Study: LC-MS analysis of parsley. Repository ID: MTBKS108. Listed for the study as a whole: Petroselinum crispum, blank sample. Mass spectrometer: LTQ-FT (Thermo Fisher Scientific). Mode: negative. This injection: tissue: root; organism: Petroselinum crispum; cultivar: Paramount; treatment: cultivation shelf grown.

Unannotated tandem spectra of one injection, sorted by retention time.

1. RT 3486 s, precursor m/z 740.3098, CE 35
<pre>
254.149	8
272.217	7
306.190	8
307.146	7
308.229	6
403.272	6
423.426	5
429.143	5
447.212	13
448.178	5
467.192	15
520.148	6
567.285	6
611.224	7
622.273	4
640.297	6
664.361	7
678.462	14
696.378	100
704.323	10
706.388	10
710.158	6
722.284	66
</pre>

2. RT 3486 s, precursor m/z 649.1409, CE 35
<pre>
254.211	27
272.160	95
273.116	6
306.304	8
375.395	37
417.370	6
544.423	5
603.416	5
605.320	100
613.293	5
626.972	8
630.821	6
631.496	6
</pre>

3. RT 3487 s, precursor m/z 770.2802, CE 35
<pre>
254.203	5
272.242	6
287.963	6
306.108	100
365.015	6
403.211	12
404.395	6
497.492	5
532.456	11
564.276	15
576.330	7
590.444	6
594.334	13
620.306	35
624.224	8
638.296	35
652.334	53
670.354	86
692.111	5
694.337	14
707.942	10
710.257	10
720.420	23
722.346	5
726.174	22
734.380	36
738.304	98
752.317	64
</pre>

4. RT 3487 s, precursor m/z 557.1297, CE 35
<pre>
185.053	100
203.018	5
205.180	4
271.097	4
323.177	5
357.170	4
365.749	5
371.185	35
379.377	7
437.056	7
471.555	4
481.411	28
511.496	14
513.341	16
515.438	6
525.098	4
537.539	10
539.592	5
</pre>

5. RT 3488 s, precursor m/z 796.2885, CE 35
<pre>
254.073	7
341.133	4
383.199	6
390.299	4
408.159	5
417.294	12
434.288	4
442.287	17
452.165	10
460.194	5
468.338	6
470.286	10
486.244	45
504.226	100
520.171	6
538.339	27
598.194	5
633.434	5
642.383	5
667.349	8
744.244	8
752.419	7
760.375	7
762.305	10
777.739	18
778.386	43
</pre>

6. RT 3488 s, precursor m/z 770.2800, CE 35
<pre>
272.070	9
306.076	63
403.220	5
497.359	6
523.316	4
576.283	6
590.279	5
594.115	11
606.211	7
608.323	8
620.371	21
624.372	7
638.296	40
650.059	5
652.333	47
670.328	86
676.397	6
693.167	9
707.103	5
708.449	6
710.282	14
720.408	10
722.342	5
726.083	11
726.684	9
734.211	22
738.294	100
752.259	39
</pre>

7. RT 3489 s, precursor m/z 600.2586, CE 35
<pre>
254.170	7
272.134	8
306.117	100
564.247	4
582.460	10
</pre>

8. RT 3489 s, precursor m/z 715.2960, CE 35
<pre>
306.075	9
489.566	5
529.246	19
549.257	6
579.188	4
667.426	5
670.535	100
671.512	87
683.085	5
697.325	21
</pre>

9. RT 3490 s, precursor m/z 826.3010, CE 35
<pre>
253.244	4
365.067	8
375.193	9
452.127	15
460.267	6
470.346	9
486.317	20
504.347	55
602.643	5
649.764	8
665.394	21
697.368	11
750.269	14
776.420	19
782.303	20
790.260	6
792.199	4
794.327	81
808.348	100
</pre>

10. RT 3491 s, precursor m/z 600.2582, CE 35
<pre>
254.081	4
272.162	6
306.152	100
582.259	14
</pre>

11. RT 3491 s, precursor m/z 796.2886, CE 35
<pre>
254.090	12
323.049	9
383.231	11
417.413	16
442.263	9
443.327	18
452.237	15
461.247	11
470.279	10
486.300	54
487.187	48
488.301	20
504.167	100
505.213	97
506.349	38
522.268	12
538.165	17
539.307	25
540.215	20
736.537	9
745.174	11
753.431	9
761.287	8
762.403	9
763.214	8
764.418	11
779.245	58
780.281	66
</pre>

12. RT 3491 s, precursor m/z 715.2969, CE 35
<pre>
517.537	4
529.429	8
629.182	6
669.378	5
670.548	100
671.523	84
697.393	14
</pre>

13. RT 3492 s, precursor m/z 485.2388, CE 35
<pre>
145.015	8
154.994	8
253.249	10
262.823	14
280.148	16
292.259	8
294.139	10
304.296	8
306.795	27
355.315	14
356.038	10
360.116	9
366.396	19
370.386	8
383.224	10
387.399	18
395.813	9
405.288	39
407.270	10
425.155	27
430.843	13
439.148	100
440.320	8
441.282	80
449.252	98
467.115	46
470.504	45
471.235	11
</pre>

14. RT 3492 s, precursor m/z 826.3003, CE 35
<pre>
288.299	8
323.160	12
341.146	11
357.168	6
360.221	9
375.229	17
434.398	5
442.509	8
452.267	23
458.338	8
460.255	5
470.212	14
486.318	31
504.245	79
610.179	9
628.209	10
665.430	24
697.490	14
716.571	7
732.326	8
750.380	12
766.482	6
776.387	21
782.012	18
790.060	6
794.326	98
807.916	26
808.523	100
</pre>

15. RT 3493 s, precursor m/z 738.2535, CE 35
<pre>
272.229	6
306.167	58
431.318	23
465.238	11
518.366	22
562.285	8
576.284	9
602.364	9
620.239	37
638.407	44
676.283	14
678.390	7
694.300	32
702.308	35
708.328	14
719.722	8
720.348	100
</pre>

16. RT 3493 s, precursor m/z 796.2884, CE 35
<pre>
254.142	18
255.268	10
375.212	10
417.273	15
443.206	18
452.204	13
470.402	13
471.251	9
486.212	69
487.238	61
488.263	24
504.213	100
505.249	93
506.276	38
538.210	33
539.269	43
540.309	25
643.317	11
668.387	12
669.445	11
735.380	9
753.458	14
754.525	17
761.288	10
763.445	9
764.272	10
779.313	98
780.390	82
</pre>

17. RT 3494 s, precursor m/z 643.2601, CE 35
<pre>
599.370	100
625.181	4
</pre>

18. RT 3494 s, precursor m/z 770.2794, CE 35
<pre>
306.157	29
560.375	23
622.166	9
636.273	100
654.331	5
728.412	4
740.265	7
754.287	9
</pre>

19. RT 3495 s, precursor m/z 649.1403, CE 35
<pre>
234.045	6
272.340	18
311.172	8
319.109	8
365.080	5
396.085	5
401.239	13
417.280	17
419.496	6
467.446	6
491.464	11
520.601	11
562.454	7
584.863	7
602.181	6
603.780	9
604.910	21
605.726	12
606.336	100
612.775	7
618.527	20
622.359	7
627.739	13
629.459	11
631.480	31
632.346	8
634.972	6
640.410	19
</pre>

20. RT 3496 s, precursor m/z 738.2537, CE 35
<pre>
254.112	7
272.078	7
306.216	50
403.395	5
431.239	18
465.292	7
518.201	14
562.212	9
576.355	9
602.383	4
620.256	57
638.294	69
676.228	12
678.288	7
690.343	8
694.334	22
702.236	29
708.329	22
720.290	100
</pre>

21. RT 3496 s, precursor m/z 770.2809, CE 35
<pre>
306.104	28
315.267	7
560.360	15
604.361	4
622.254	11
636.274	100
740.202	8
754.209	5
</pre>

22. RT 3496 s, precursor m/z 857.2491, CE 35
<pre>
740.474	4
813.220	100
837.610	5
</pre>

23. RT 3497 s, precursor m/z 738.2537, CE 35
<pre>
240.236	7
254.220	6
307.032	9
308.347	6
351.186	6
359.244	6
360.352	8
369.381	15
385.243	9
386.253	6
403.249	65
404.193	43
447.128	29
448.132	20
481.061	6
482.221	7
622.394	6
640.350	20
652.237	7
662.239	6
664.423	7
678.273	19
695.838	34
696.471	100
704.421	7
706.321	12
721.204	9
722.312	52
</pre>

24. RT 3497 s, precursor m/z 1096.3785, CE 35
<pre>
504.385	6
762.404	7
820.374	12
838.255	100
916.969	5
917.651	8
918.519	5
1052.188	9
</pre>

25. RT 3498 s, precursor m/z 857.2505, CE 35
<pre>
813.267	100
</pre>

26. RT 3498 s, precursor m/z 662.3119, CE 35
<pre>
210.178	6
254.127	14
272.164	84
306.155	8
389.387	41
602.294	8
612.546	10
629.337	16
630.415	100
644.146	15
</pre>

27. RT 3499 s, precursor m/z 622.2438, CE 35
<pre>
179.063	7
254.183	21
272.160	28
288.217	15
306.124	99
315.217	29
328.137	14
349.249	27
362.919	11
432.192	4
468.198	35
493.277	15
578.356	13
586.434	7
604.365	100
</pre>

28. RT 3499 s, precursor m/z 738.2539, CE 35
<pre>
254.075	7
272.100	8
306.209	9
325.197	11
359.170	9
360.155	13
369.261	6
370.201	8
385.462	15
386.179	13
403.178	89
404.204	91
447.183	22
448.314	22
467.401	5
481.226	16
482.217	12
567.396	6
618.186	7
622.397	8
640.421	12
652.346	10
678.370	23
695.639	6
696.395	100
704.278	10
706.376	13
722.336	50
</pre>

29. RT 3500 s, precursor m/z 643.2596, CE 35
<pre>
599.349	100
</pre>

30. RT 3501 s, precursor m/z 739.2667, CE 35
<pre>
240.212	5
306.195	5
325.157	10
351.161	6
359.194	10
369.233	9
385.256	13
403.278	100
447.167	27
481.171	10
639.345	7
695.410	8
720.514	12
721.405	17
</pre>

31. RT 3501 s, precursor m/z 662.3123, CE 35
<pre>
210.165	8
254.193	21
272.154	100
306.108	7
389.362	54
504.452	5
533.007	6
602.336	6
612.344	9
629.349	21
630.383	73
644.375	21
</pre>

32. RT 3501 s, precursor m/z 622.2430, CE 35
<pre>
254.135	35
272.243	32
288.040	10
306.179	100
315.235	30
328.190	9
349.154	18
364.177	6
440.388	6
444.227	14
468.079	27
493.271	16
505.741	5
544.200	4
560.418	9
578.278	5
586.404	5
603.799	18
604.437	71
</pre>

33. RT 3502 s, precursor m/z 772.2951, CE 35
<pre>
306.190	27
307.173	7
560.762	7
561.452	10
622.309	5
623.322	9
636.307	28
637.317	100
741.353	5
755.231	5
</pre>

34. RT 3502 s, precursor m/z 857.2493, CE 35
<pre>
813.300	100
814.379	62
</pre>

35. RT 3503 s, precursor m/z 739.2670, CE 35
<pre>
231.042	5
240.206	6
257.165	4
306.142	4
307.285	5
325.159	9
351.110	8
359.138	10
369.179	15
385.167	15
403.207	100
447.240	35
481.277	10
695.220	11
720.240	8
721.338	22
</pre>

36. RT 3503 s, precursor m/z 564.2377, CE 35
<pre>
179.087	5
226.177	5
254.137	15
268.067	24
269.136	15
270.149	18
272.135	31
291.197	12
306.157	20
350.244	5
358.169	10
386.358	5
420.237	100
477.180	5
486.355	11
502.204	13
520.431	10
530.395	9
546.321	35
</pre>

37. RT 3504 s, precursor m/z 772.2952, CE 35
<pre>
306.167	26
307.221	12
545.262	4
560.319	6
561.290	17
587.241	4
622.159	5
623.329	10
636.243	29
637.254	100
741.361	5
755.249	5
</pre>

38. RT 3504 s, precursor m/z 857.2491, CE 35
<pre>
813.302	100
814.305	49
840.196	8
</pre>

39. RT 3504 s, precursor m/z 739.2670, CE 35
<pre>
231.081	5
240.119	9
274.171	5
325.181	11
326.257	7
351.276	8
352.239	5
359.237	17
360.274	9
361.346	7
369.235	19
370.443	5
385.176	17
386.300	8
403.192	100
404.185	70
405.253	52
447.285	31
448.175	18
449.283	19
481.123	9
482.157	7
483.134	8
678.531	7
696.370	34
697.345	31
722.182	21
723.463	18
</pre>

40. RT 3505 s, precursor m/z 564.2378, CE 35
<pre>
226.033	7
254.073	13
268.145	24
269.095	6
270.178	16
272.198	42
291.240	16
304.196	4
306.204	27
350.243	10
358.336	11
420.222	100
477.184	5
486.360	10
502.279	14
520.353	8
530.368	12
546.249	33
</pre>

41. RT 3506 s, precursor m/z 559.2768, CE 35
<pre>
473.386	40
515.417	100
</pre>

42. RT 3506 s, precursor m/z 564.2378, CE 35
<pre>
254.093	11
255.184	8
268.172	23
269.133	12
270.129	5
271.216	10
272.104	39
273.153	19
291.207	9
292.154	12
306.132	17
307.252	13
350.254	7
351.260	6
359.236	8
420.218	80
421.321	100
469.308	7
478.279	7
487.370	12
502.497	7
503.387	25
521.389	19
529.277	6
530.416	5
531.305	14
546.174	14
547.315	34
</pre>

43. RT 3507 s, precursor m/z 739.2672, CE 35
<pre>
231.095	5
240.116	4
325.254	15
326.108	8
351.312	9
359.254	17
360.314	8
361.185	11
369.274	17
370.263	11
371.267	5
385.243	21
386.212	9
403.221	100
404.153	69
405.252	74
429.217	8
447.205	38
448.185	33
449.255	30
481.431	10
482.240	8
483.257	11
619.026	4
696.244	18
697.368	25
722.150	19
723.306	29
</pre>

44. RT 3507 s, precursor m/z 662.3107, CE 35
<pre>
210.240	8
254.133	26
255.262	14
272.110	100
273.147	62
306.103	12
389.282	27
390.288	29
447.283	4
612.259	4
617.244	39
619.431	20
631.499	21
645.284	12
</pre>

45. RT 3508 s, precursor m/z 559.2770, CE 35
<pre>
473.444	32
515.339	100
</pre>

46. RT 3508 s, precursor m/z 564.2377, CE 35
<pre>
210.226	4
226.100	9
254.212	19
255.117	6
268.087	29
269.176	15
272.185	38
273.101	21
291.109	11
292.244	15
306.153	23
307.116	16
350.171	9
351.283	8
359.262	8
420.228	100
421.297	90
469.375	5
478.322	6
486.464	6
487.463	15
502.345	6
503.286	16
520.316	6
521.416	13
531.386	11
546.269	18
547.350	42
</pre>

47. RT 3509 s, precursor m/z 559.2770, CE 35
<pre>
474.351	29
515.399	8
516.444	100
</pre>

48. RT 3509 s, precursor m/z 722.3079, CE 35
<pre>
254.176	4
255.097	6
304.095	7
306.156	59
354.189	4
448.393	7
449.309	16
516.340	5
557.987	6
592.811	10
659.571	6
660.279	5
662.521	10
663.943	6
678.314	59
704.197	100
</pre>

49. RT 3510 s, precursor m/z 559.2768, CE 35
<pre>
473.430	5
474.344	29
516.473	100
</pre>

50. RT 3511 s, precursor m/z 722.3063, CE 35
<pre>
254.113	8
272.201	12
306.173	100
307.736	7
339.864	7
361.370	5
429.031	6
431.208	10
447.402	9
448.266	7
465.104	5
516.474	11
556.783	12
616.594	7
626.161	18
641.491	19
642.306	10
660.517	11
662.230	10
668.521	5
676.449	10
677.494	17
678.471	44
700.358	6
703.716	27
704.481	44
707.068	11
714.049	5
</pre>

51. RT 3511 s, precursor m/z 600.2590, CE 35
<pre>
253.162	9
254.098	7
255.218	4
271.095	5
273.304	4
289.120	5
306.106	100
307.074	55
539.555	5
563.255	7
582.209	7
583.257	25
</pre>
